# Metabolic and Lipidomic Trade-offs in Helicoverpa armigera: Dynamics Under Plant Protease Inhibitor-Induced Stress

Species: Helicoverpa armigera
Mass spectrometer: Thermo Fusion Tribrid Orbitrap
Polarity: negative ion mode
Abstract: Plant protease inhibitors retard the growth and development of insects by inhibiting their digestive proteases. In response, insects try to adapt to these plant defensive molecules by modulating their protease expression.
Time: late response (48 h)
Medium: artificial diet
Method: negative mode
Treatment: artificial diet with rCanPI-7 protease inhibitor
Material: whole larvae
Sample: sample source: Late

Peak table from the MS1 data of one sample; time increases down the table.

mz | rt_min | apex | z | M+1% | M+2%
714.514 | 9.41 | 3.3e4 | 1 | 43 | -
783.473 | 9.41 | 2.7e4 | 1 | 46 | -
765.515 | 9.41 | 2.5e4 | 1 | 44 | -
648.853 | 9.41 | 2.1e4 | - | - | -
411.385 | 9.41 | 1.7e4 | - | - | -
502.850 | 9.41 | 1.4e4 | - | - | -
332.922 | 9.41 | 1.3e4 | - | - | -
454.927 | 9.41 | 1.3e4 | - | - | -
827.565 | 9.41 | 1.2e4 | - | - | -
265.951 | 9.41 | 1.0e4 | - | - | -
669.495 | 9.44 | 9.8e4 | 1 | 44 | -
677.500 | 9.44 | 8.3e4 | 1 | 44 | -
705.520 | 9.44 | 7.8e4 | 1 | 40 | -
818.556 | 9.44 | 4.9e4 | 1 | 51 | -
667.471 | 9.44 | 3.8e4 | 1 | 53 | 31
455.102 | 9.44 | 2.6e4 | - | - | -
707.466 | 9.44 | 2.1e4 | - | - | -
647.478 | 9.44 | 2.1e4 | - | - | -
435.361 | 9.44 | 1.7e4 | - | - | -
791.479 | 9.44 | 1.6e4 | 1 | 47 | -
781.548 | 9.44 | 1.2e4 | - | - | -
523.090 | 9.44 | 1.2e4 | - | - | -
563.433 | 9.44 | 1.2e4 | - | - | -
1119.368 | 9.44 | 1.0e4 | - | - | -
779.432 | 9.47 | 7.8e4 | 1 | 41 | -
847.419 | 9.47 | 4.2e4 | 1 | 45 | -
473.364 | 9.47 | 3.9e4 | - | - | -
549.220 | 9.47 | 3.8e4 | 1 | 39 | -
681.423 | 9.47 | 2.4e4 | 1 | 45 | -
633.427 | 9.47 | 2.2e4 | 1 | 54 | -
445.390 | 9.47 | 2.0e4 | - | - | -
701.414 | 9.47 | 1.6e4 | - | - | -
728.520 | 9.47 | 1.5e4 | - | - | -
693.451 | 9.47 | 1.4e4 | - | - | -
769.403 | 9.47 | 1.4e4 | - | - | -
696.462 | 9.47 | 1.4e4 | - | - | -
735.452 | 9.47 | 1.3e4 | - | - | -
837.390 | 9.47 | 1.1e4 | - | - | -
973.365 | 9.47 | 1.0e4 | - | - | -
366.875 | 9.47 | 9.6e3 | - | - | -
